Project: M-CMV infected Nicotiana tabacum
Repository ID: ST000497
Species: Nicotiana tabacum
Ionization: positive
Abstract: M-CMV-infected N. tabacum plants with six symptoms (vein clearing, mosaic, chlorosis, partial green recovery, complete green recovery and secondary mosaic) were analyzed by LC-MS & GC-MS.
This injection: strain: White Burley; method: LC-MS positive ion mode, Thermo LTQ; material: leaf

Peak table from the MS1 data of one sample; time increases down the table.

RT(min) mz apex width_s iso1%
1.28 438.1 2.4e4 3 -
1.28 439.1 2.2e4 2 -
1.28 224.1 1.4e4 5 -
1.28 346.3 1.3e4 2 -
1.28 300.2 9.6e3 3 -
1.29 344.3 2.0e4 2 -
1.29 341.3 2.0e4 2 19
1.29 398.2 1.3e4 2 31
1.29 227.2 1.2e4 3 -
1.30 258.2 1.2e4 2 -
1.30 357.2 5.5e4 1 19
1.30 340.0 1.0e4 2 -
1.31 233.9 5.2e4 2 25
1.31 321.0 4.4e4 2 -
1.31 267.0 3.2e4 3 31
1.31 322.1 2.1e4 2 -
1.31 266.2 1.8e4 2 -
1.31 245.1 1.4e4 4 -
1.31 320.0 1.2e4 2 -
1.32 256.2 5.9e4 2 17
1.32 439.0 4.4e4 2 32
1.32 107.0 4.1e4 2 -
1.32 233.3 2.4e4 2 -
1.32 290.0 1.8e4 2 -
1.32 147.1 5.2e4 3 -
1.32 206.1 2.8e4 3 -
1.32 274.1 1.9e4 3 29
1.32 289.2 1.0e4 3 -
1.32 265.5 9.6e3 4 -
1.33 185.1 2.4e4 10 -
1.33 129.1 2.0e4 13 -
1.33 288.1 1.2e4 4 -
1.33 294.1 9.6e3 2 -
1.34 148.1 1.7e4 17 -
1.34 346.3 1.5e4 2 -
1.34 236.0 1.4e4 3 -
1.34 325.1 1.1e4 2 -
1.34 315.1 1.8e4 2 -
1.34 461.3 1.6e4 1 40
1.34 509.2 1.1e4 2 37
